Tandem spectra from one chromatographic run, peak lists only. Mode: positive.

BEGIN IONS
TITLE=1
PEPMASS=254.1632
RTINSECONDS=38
196.1166 67
195.1133 999
194.1311 42
168.1229 59
167.1172 287
126.0788 49
125.0718 148
98.0621 67
END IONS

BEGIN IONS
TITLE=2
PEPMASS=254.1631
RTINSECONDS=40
254.1645 86
196.1188 160
195.1136 999
194.1293 93
167.1176 182
125.0727 256
122.0954 47
98.0624 116
97.0774 48
END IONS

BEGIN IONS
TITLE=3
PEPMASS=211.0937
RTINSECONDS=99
198.0812 241
197.0681 524
196.0654 943
193.0716 227
184.0897 163
183.0916 815
182.0906 170
181.0771 191
172.1078 184
170.0652 135
169.0730 532
168.0690 999
167.0777 156
156.0686 156
153.0968 213
142.0646 156
116.0039 142
110.0749 198
93.0426 198
83.0878 220
END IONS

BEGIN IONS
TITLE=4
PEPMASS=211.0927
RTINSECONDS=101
197.0650 67
196.0629 443
195.0965 54
184.0973 155
183.0919 458
182.0822 129
179.0622 70
174.0366 75
169.0859 70
168.0692 999
153.0497 75
146.0505 51
131.0727 98
120.0897 54
84.9632 75
70.0653 54
END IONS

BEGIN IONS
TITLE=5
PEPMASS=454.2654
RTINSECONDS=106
369.1357 109
345.1911 74
340.2586 85
305.1531 82
270.2060 82
254.1431 97
240.1314 124
232.1876 85
229.0804 103
217.1468 91
216.1384 156
215.1393 999
183.1499 74
180.0773 218
170.0483 74
166.0710 94
162.0246 85
159.0687 80
138.1264 103
129.1016 218
116.0793 77
70.0651 88
END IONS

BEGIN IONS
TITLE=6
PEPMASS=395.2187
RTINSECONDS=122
363.1755 188
345.1648 261
335.1830 166
328.1367 212
296.1563 181
267.1272 160
266.1264 999
249.1029 562
248.1169 332
236.1285 209
235.1109 175
221.0990 400
218.1221 240
217.1197 624
213.0925 175
207.1229 227
199.1053 163
183.1445 181
155.0965 569
138.0587 178
110.0735 590
70.0691 289
END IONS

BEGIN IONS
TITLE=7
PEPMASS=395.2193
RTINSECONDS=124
363.1876 137
339.2098 296
328.1301 118
314.1743 244
300.1510 135
296.1689 118
276.1063 159
272.1698 154
267.1219 170
266.1245 925
249.0987 362
248.1104 225
238.1280 154
217.1195 648
216.1328 162
209.1128 112
171.1018 110
168.0990 178
162.1064 135
156.0953 143
155.0939 790
110.0755 999
END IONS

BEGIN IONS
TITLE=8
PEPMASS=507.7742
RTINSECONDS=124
476.2614 145
474.2146 351
473.2248 167
363.1790 351
346.1582 353
345.1713 200
344.1747 179
328.6870 235
328.1745 167
315.1738 165
314.1732 779
266.1247 387
237.1160 277
235.1274 141
217.1198 999
213.1300 145
209.0955 326
191.0874 271
181.0981 141
159.0922 202
155.0938 226
110.0737 273
END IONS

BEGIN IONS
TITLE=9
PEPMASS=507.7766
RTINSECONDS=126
491.2362 105
474.2087 378
473.2292 126
363.1798 322
346.1542 311
345.1689 257
328.1706 119
327.1606 164
315.1677 136
314.1725 999
300.1479 103
266.1266 428
237.1194 114
235.1205 105
218.1237 123
217.1194 898
208.1108 139
199.1063 104
191.0838 150
155.0925 324
110.0734 233
70.0678 112
END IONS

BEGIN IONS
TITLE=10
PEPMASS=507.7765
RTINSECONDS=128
491.2375 215
475.2115 118
474.2121 446
446.2182 114
364.1846 139
363.1785 309
346.1511 198
345.1667 327
328.6818 128
327.1544 110
314.1722 898
302.1615 117
300.1468 119
266.1247 395
237.1175 153
235.1199 163
217.1205 999
213.1228 226
208.1110 173
191.0835 229
155.0948 279
110.0729 370
END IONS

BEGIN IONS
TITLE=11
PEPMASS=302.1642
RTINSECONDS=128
261.1242 344
244.1305 491
236.1384 173
234.1314 240
233.1292 869
227.1056 358
217.1011 130
197.1307 999
181.0944 133
170.1394 139
169.1342 557
167.1057 133
148.0752 124
147.0772 924
137.0724 211
136.0791 863
130.0478 430
119.0512 127
107.0533 124
84.0440 156
71.0691 139
70.0681 352
END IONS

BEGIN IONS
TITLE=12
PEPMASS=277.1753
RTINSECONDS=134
264.2063 176
244.1276 219
227.1023 308
212.1468 128
211.1456 834
198.1242 87
184.1559 172
183.1511 999
169.1329 789
167.1514 118
165.1399 135
151.1263 193
147.0742 179
137.0813 77
130.0487 340
126.0568 97
115.0875 150
98.0666 123
86.0987 314
84.0478 208
71.0716 147
70.0669 495
END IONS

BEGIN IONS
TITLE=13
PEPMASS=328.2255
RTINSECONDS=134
323.2053 45
230.1619 100
229.1558 375
225.0652 45
216.1431 163
215.1411 999
208.1083 55
199.1137 52
185.1686 116
184.1415 75
183.1362 180
172.0435 70
169.1420 48
155.1856 50
121.0339 42
120.0544 44
86.0999 112
70.0671 163
END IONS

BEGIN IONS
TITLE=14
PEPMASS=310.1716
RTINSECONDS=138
300.1780 183
278.3448 108
272.1795 97
245.1690 334
244.1684 999
227.1431 177
226.1612 251
218.1390 203
217.1355 737
209.1306 114
199.1140 120
181.1000 126
158.0921 100
153.0790 106
147.1137 525
130.0882 208
129.1066 91
120.0791 114
115.0926 163
104.0541 368
99.0889 100
70.0676 274
END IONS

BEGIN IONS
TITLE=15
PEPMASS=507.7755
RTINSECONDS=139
474.2065 562
364.1759 264
363.1760 210
346.1579 257
345.1643 190
314.1710 867
312.1942 162
266.1230 312
246.1179 173
244.1696 414
237.1193 236
235.1248 250
229.1514 173
217.1181 999
209.0870 190
208.1124 252
195.1119 185
191.0835 166
181.0974 227
155.0943 208
110.0722 338
70.0664 208
END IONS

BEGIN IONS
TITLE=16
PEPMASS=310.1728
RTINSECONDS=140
301.1841 43
300.1711 123
245.1585 102
244.1671 999
226.1580 244
217.1348 456
209.1279 70
181.1001 61
147.1134 282
130.0881 156
129.1037 76
121.0824 48
120.0835 349
104.0547 107
84.0817 141
70.0648 305
END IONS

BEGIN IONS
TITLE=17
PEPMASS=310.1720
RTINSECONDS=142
300.1684 175
245.1649 74
244.1662 999
226.1615 88
218.1372 62
217.1335 445
148.1091 45
147.1144 486
130.0873 111
129.1068 56
120.0801 167
104.0542 136
98.0644 49
84.0825 128
70.0669 242
END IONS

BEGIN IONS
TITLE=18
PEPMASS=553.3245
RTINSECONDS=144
441.2488 74
440.2495 229
343.1958 129
326.1862 176
325.1925 289
309.1498 240
308.1606 95
307.1764 68
245.1209 277
244.1309 788
240.1321 67
230.1187 734
229.1552 999
213.0911 177
212.1067 436
211.1464 216
201.1253 87
184.1133 81
183.1536 269
151.0848 75
147.0766 106
70.0692 89
END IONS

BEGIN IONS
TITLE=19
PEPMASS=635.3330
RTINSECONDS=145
478.6866 53
408.1159 64
373.6573 64
370.6938 53
360.1927 80
341.1822 76
315.1769 144
314.1730 999
296.1611 108
277.0998 110
245.1309 96
229.1543 129
218.1261 116
217.1238 613
213.1059 61
211.1483 82
210.0844 84
209.0943 118
199.1145 94
181.0965 146
178.0498 61
167.0813 57
END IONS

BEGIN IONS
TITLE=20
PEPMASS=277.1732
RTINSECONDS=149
262.1577 168
240.1418 145
239.1383 261
229.1531 338
220.1525 226
213.1114 239
212.1027 683
211.1497 316
195.0764 599
193.1338 177
184.1083 777
183.1478 677
168.0894 232
167.0813 474
152.0850 151
139.0844 171
125.0737 229
122.0626 142
114.0862 187
87.0557 126
86.0985 644
70.0654 999
END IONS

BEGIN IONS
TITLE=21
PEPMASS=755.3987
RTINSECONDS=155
527.2441 76
441.2541 154
440.2518 751
423.2278 47
413.2043 64
355.1630 43
343.2005 47
325.1897 48
316.1515 96
309.1468 82
230.1570 99
229.1563 999
213.1069 74
212.1047 641
203.0660 57
184.1099 109
167.0833 85
86.0969 49
END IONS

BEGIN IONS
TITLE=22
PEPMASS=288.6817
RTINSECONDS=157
285.1713 51
270.1856 53
252.0804 48
251.1530 138
223.1576 412
206.1303 189
193.1426 65
189.0981 53
178.1349 177
170.0819 45
158.0578 81
130.0676 95
124.0898 59
116.0722 216
115.0517 51
111.0763 44
110.0740 999
95.0611 44
86.0997 90
82.0511 51
70.0687 108
69.0447 50
END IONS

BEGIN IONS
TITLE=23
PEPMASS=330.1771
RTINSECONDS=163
316.1703 204
298.1553 999
271.1576 139
270.1595 353
261.1059 155
245.1290 669
227.1054 415
217.1333 745
199.1146 171
193.1160 145
184.1176 264
183.1135 211
169.0981 937
168.1142 171
152.0934 175
142.1026 195
141.1041 307
121.0835 254
120.0843 171
118.0878 228
72.0848 277
70.0664 340
END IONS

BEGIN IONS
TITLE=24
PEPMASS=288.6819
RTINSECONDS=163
274.2131 47
252.1569 60
251.1560 123
233.1408 52
224.1613 55
223.1576 675
210.0721 54
206.1296 165
181.1115 66
178.1343 477
172.0660 52
165.0817 44
151.0993 54
149.1082 49
148.0988 44
116.0703 362
110.0737 999
105.0709 47
95.0591 138
93.0471 62
83.0599 44
70.0653 83
END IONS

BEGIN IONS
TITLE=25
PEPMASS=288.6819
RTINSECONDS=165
268.1869 62
251.1516 64
224.1548 84
223.1566 780
206.1306 101
192.1509 53
190.1329 90
183.1461 104
179.1380 97
178.1350 298
164.0752 51
161.1087 71
154.1549 55
143.0839 68
117.0769 55
116.0745 245
110.0730 999
102.0931 60
95.0607 68
84.0839 126
83.0642 73
70.0667 62
END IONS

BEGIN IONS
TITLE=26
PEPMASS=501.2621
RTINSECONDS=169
408.1868 87
399.2012 68
365.2201 100
338.2235 67
337.2235 238
318.1425 68
301.1919 173
269.1620 66
261.1248 164
252.1298 163
245.1280 156
233.1280 121
231.1164 97
230.1139 999
217.1357 125
213.0886 269
204.1418 73
183.1477 249
155.0835 326
136.0760 97
120.0814 97
70.0659 89
END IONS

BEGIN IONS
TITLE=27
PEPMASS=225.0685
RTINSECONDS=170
225.0708 170
207.0553 303
197.0670 235
196.0893 59
182.0685 41
180.0632 73
179.0607 999
153.0450 108
152.0521 55
128.0471 49
120.0476 44
END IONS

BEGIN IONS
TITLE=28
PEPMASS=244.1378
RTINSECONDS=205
242.1598 297
216.1024 160
213.1067 137
212.1030 321
198.0900 192
197.0838 181
188.0736 200
186.0578 200
185.0845 205
184.0729 731
183.0749 155
176.0690 226
175.0637 468
174.0545 266
172.0809 381
162.0542 218
160.0771 168
159.0679 999
158.0576 620
144.0466 163
132.0448 310
130.0722 205
END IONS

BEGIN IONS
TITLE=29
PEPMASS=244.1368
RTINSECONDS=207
242.1570 176
226.1218 212
212.1084 233
201.0888 162
197.0808 176
196.0775 328
188.0737 230
185.0818 328
184.0759 473
180.0835 159
176.0743 219
175.0618 406
173.0776 138
172.0769 455
162.0562 371
160.0751 176
159.0702 999
158.0621 480
154.0641 141
146.0633 215
130.0650 138
116.0451 141
END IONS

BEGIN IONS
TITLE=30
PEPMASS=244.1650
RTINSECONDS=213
242.1506 204
212.0994 107
197.1039 74
188.0674 168
186.0587 221
185.0824 259
184.0777 269
177.0622 69
176.0682 88
175.0602 246
173.0827 145
172.0751 164
166.0570 57
162.0567 109
160.0735 107
159.0677 999
158.0571 116
156.1397 55
146.0604 154
130.0597 61
129.0730 65
116.0447 69
END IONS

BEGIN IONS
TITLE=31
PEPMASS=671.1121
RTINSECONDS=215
460.2477 55
449.2244 71
443.2326 58
350.0511 42
348.0508 117
347.0502 999
315.0976 42
303.0599 53
286.1721 76
269.0751 58
245.9999 181
226.1566 42
216.1193 58
212.1459 42
190.0364 41
94.0616 57
END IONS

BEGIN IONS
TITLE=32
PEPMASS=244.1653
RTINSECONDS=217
242.1530 477
199.7981 61
199.1105 58
198.0899 80
189.8171 56
188.0721 115
186.0834 243
185.0804 429
184.0731 310
181.0940 54
176.0686 81
175.0614 319
174.0595 112
173.0850 80
172.0768 483
168.0790 90
160.0745 156
159.0695 999
158.0618 173
147.0687 212
146.0651 288
92.0614 61
END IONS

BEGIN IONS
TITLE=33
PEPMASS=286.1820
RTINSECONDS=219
286.1797 999
270.1872 532
227.0877 104
226.1282 98
213.1036 95
198.0912 673
197.0775 101
196.0766 170
190.0367 95
186.0599 134
184.0757 878
183.0709 297
175.0605 176
174.0530 202
172.0793 251
168.1916 95
167.1434 114
162.0490 157
160.0741 163
159.0684 552
158.0619 219
156.0844 98
END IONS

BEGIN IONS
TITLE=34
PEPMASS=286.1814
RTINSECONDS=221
286.1796 999
284.1703 57
271.1960 89
270.1850 437
201.0755 81
199.1061 54
198.0910 366
196.0776 96
188.0692 55
186.0527 159
185.0837 165
184.0748 455
183.0635 166
174.0559 80
170.0565 59
162.0594 124
159.0679 490
158.0587 102
146.0604 80
142.0643 57
132.0739 59
118.0654 76
END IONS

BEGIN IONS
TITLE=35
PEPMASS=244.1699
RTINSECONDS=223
244.1700 999
242.1536 96
186.0565 34
185.0821 81
184.0772 148
176.0683 43
175.0576 27
173.0813 48
172.0774 181
160.0751 59
159.0686 450
158.0607 19
120.0507 31
END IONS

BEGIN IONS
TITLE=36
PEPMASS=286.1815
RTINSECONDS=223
286.1841 999
270.1846 246
212.1180 102
199.0933 80
198.0926 689
185.0801 261
184.0735 512
183.0695 102
176.0638 66
175.0656 129
174.0598 66
172.0727 321
170.0598 80
168.0865 95
162.0587 115
160.0742 117
159.0678 337
158.0611 146
146.0562 64
145.0501 126
143.0916 71
133.0529 95
END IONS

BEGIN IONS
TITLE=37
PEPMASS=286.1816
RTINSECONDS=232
286.1790 999
270.1819 62
240.1369 79
226.1241 64
212.1070 92
200.0749 94
198.0905 472
188.0692 66
185.0815 175
184.0742 535
183.0736 117
175.0668 195
174.0612 76
173.0777 62
172.0767 280
162.0576 136
160.0769 99
159.0675 249
158.0606 119
146.0639 87
130.0672 77
117.0581 83
END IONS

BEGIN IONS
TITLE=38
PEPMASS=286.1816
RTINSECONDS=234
286.1791 999
270.1830 129
240.1359 71
226.1178 87
213.1126 94
212.1098 74
200.0769 117
199.0973 137
198.0926 624
188.0723 134
186.0668 72
185.0837 112
184.0768 388
183.0706 146
175.0645 234
172.0746 172
162.0551 142
160.0742 87
159.0672 232
158.0616 138
130.0671 82
116.0517 92
END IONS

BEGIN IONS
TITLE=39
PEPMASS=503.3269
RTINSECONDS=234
445.2346 42
409.1578 66
312.1065 48
261.1720 137
260.1674 559
259.1519 53
246.1787 40
245.1759 246
244.1704 999
243.1531 46
230.1039 59
199.1047 45
186.0595 46
162.0569 43
159.0605 48
END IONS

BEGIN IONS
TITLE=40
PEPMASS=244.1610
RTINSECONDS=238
242.1541 268
202.0880 43
201.0793 53
192.0894 73
188.0714 66
187.0557 110
186.0608 999
185.0837 142
184.0776 89
175.0719 87
174.0529 66
172.0734 340
170.0565 69
168.0640 69
167.0938 46
160.0793 69
159.0673 508
158.0591 123
154.0760 53
143.0765 46
130.0672 59
70.0651 85
END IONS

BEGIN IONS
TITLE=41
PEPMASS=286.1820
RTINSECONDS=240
286.1815 999
268.1691 73
240.1434 80
226.1256 77
212.1076 123
202.0864 60
200.0790 48
199.0987 94
198.0926 636
188.0676 126
185.0798 129
184.0770 517
183.0716 107
175.0627 160
174.0581 98
173.0810 66
172.0777 169
162.0543 128
160.0767 126
159.0704 410
158.0594 239
156.0771 47
END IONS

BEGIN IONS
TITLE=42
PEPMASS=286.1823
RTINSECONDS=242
286.1807 999
240.1392 71
226.1215 53
212.1103 83
199.0977 114
198.0925 598
196.0722 46
188.0702 75
186.0678 71
185.0840 184
184.0764 512
183.0690 111
176.0689 55
175.0634 187
174.0570 67
172.0782 124
171.0707 55
162.0546 127
160.0740 117
159.0703 279
158.0609 121
146.0581 59
END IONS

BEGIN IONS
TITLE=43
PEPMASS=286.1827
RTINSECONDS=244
286.1805 999
268.1687 66
240.1400 62
226.1219 93
213.1145 46
212.1082 164
202.0846 50
199.0986 59
198.0924 617
188.0718 50
186.0833 69
185.0826 126
184.0765 549
183.0700 148
175.0634 166
174.0560 127
172.0757 192
162.0538 110
160.0723 72
159.0682 406
158.0603 150
146.0600 92
END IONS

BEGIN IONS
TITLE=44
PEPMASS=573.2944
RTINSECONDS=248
395.2773 52
331.7075 64
299.1480 151
298.1441 728
297.1678 52
288.1992 136
287.1926 186
286.1786 999
272.0541 58
260.1596 58
258.1894 60
233.1607 62
228.0500 58
226.1385 70
219.1388 54
215.1657 70
202.0847 56
200.1052 56
200.0241 54
199.0427 74
185.0878 70
172.0747 72
END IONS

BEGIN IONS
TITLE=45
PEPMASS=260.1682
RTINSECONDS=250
260.1679 999
188.0723 106
176.0678 68
175.0650 555
147.0693 107
146.0622 52
END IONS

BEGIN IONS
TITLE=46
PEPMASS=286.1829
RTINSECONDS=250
286.1819 999
240.1380 57
226.1239 63
212.1089 72
210.0921 38
199.0952 97
198.0919 645
188.0709 50
186.0853 52
185.0805 103
184.0764 459
183.0692 124
175.0631 93
174.0560 55
173.0817 38
172.0766 186
171.0659 36
162.0556 172
160.0754 74
159.0684 439
158.0608 106
146.0581 54
END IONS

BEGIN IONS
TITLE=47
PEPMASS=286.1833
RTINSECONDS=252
286.1815 999
268.1688 31
240.1387 59
212.1061 66
202.0861 33
199.0954 95
198.0918 462
188.0701 37
186.0833 47
185.0834 115
184.0762 347
183.0694 142
175.0639 92
174.0568 38
172.0765 129
171.0695 31
162.0548 102
160.0719 41
159.0684 383
158.0625 95
156.0795 35
146.0615 38
END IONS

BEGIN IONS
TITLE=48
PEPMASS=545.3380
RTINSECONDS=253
289.2001 42
288.1991 202
287.1841 173
286.1810 999
276.1627 85
274.1663 43
272.2002 265
271.1846 74
270.1860 413
260.1630 110
258.1407 42
198.0865 42
159.0644 49
END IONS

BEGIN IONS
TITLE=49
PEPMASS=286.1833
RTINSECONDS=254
286.1812 999
268.1689 46
240.1368 77
226.1238 63
212.1064 80
199.0981 92
198.0918 569
188.0709 56
186.0872 143
185.0817 120
184.0756 419
183.0683 119
176.0678 62
175.0630 112
172.0755 217
171.0658 48
162.0549 127
160.0743 82
159.0691 552
158.0608 103
156.0816 62
144.0485 41
END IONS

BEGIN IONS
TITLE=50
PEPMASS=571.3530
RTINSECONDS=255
288.1987 153
287.1811 120
286.1797 999
284.1671 61
198.0899 44
END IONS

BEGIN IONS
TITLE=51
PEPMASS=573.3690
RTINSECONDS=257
289.1949 80
288.1987 371
287.1855 223
286.1805 999
160.0672 43
END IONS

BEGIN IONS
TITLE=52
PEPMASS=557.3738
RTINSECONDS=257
464.4152 53
439.1368 49
289.1991 48
288.1966 592
287.1878 378
286.1802 674
273.2043 64
272.2029 634
271.1898 297
270.1844 999
269.1803 48
268.1668 56
260.1589 54
258.1645 46
244.1286 70
212.1093 45
200.0956 46
185.0845 64
176.0602 53
160.0672 67
110.1015 62
84.0841 49
END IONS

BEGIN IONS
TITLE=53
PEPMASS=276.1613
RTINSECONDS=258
276.1596 336
274.1817 295
202.0858 104
189.0779 66
188.0701 147
176.0677 148
175.0634 999
160.0710 51
147.0695 94
146.0620 92
END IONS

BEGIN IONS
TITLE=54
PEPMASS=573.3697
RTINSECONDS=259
289.2004 41
288.1947 557
287.1837 180
286.1810 999
198.0919 43
END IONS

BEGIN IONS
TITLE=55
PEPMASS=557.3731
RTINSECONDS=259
308.1223 45
300.1964 98
289.1970 129
288.1976 387
287.1830 189
286.1791 980
284.1993 51
273.2051 130
272.1986 389
271.1934 228
270.1846 999
221.1052 43
END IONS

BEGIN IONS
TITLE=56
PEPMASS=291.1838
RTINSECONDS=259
289.1993 999
288.1954 694
271.1873 47
188.0725 48
187.0941 101
186.0920 120
175.0643 68
173.0801 73
172.0760 141
163.0579 58
162.0545 89
160.0706 260
159.0691 497
158.0584 56
END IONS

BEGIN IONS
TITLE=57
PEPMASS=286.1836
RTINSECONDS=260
286.1812 999
240.1386 79
226.1234 53
212.1076 88
199.0959 112
198.0922 502
188.0710 53
186.0872 187
185.0823 115
184.0760 432
183.0673 137
176.0707 69
175.0631 150
174.0558 60
173.0810 42
172.0762 284
162.0558 214
160.0745 70
159.0686 766
158.0597 174
146.0605 51
130.0656 45
END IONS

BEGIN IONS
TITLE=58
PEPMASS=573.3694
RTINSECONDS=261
289.1975 49
288.1975 339
287.1830 139
286.1811 999
END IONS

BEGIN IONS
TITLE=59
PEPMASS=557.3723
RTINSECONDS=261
289.1977 49
288.1968 295
287.1842 120
286.1810 791
272.2014 446
271.1903 185
270.1841 999
198.0899 56
END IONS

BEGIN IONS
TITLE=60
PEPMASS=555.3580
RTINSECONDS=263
289.2023 75
288.1972 124
287.1849 125
286.1803 792
272.2021 251
271.1850 141
270.1861 999
185.0780 47
END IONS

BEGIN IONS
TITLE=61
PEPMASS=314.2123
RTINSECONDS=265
314.2150 952
312.1948 502
240.1320 133
226.1192 114
212.1004 111
210.0908 152
200.1051 142
199.1033 111
198.0898 152
196.0682 266
188.0755 168
186.0911 310
185.0839 341
184.0770 999
177.0770 107
176.0679 256
175.0617 161
174.0595 183
172.0784 303
162.0527 215
159.0679 771
158.0616 209
END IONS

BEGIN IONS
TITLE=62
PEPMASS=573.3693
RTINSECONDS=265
289.2018 102
288.1970 999
287.1840 65
286.1802 429
172.0746 54
END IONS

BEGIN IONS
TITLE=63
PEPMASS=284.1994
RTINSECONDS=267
284.1977 523
240.1399 122
226.1220 109
212.1067 181
210.0923 79
199.0945 65
198.0933 661
188.0697 200
186.0630 318
185.0845 219
184.0769 437
183.0674 216
176.0674 78
175.0626 592
174.0568 290
173.0839 64
172.0759 423
162.0558 379
160.0746 224
159.0684 999
158.0605 200
146.0603 243
END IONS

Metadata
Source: Pseudomonas aeruginosa
Acquired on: microTOF LC
This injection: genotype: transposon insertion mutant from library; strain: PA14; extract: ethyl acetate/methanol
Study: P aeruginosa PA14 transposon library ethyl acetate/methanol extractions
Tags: proteomics
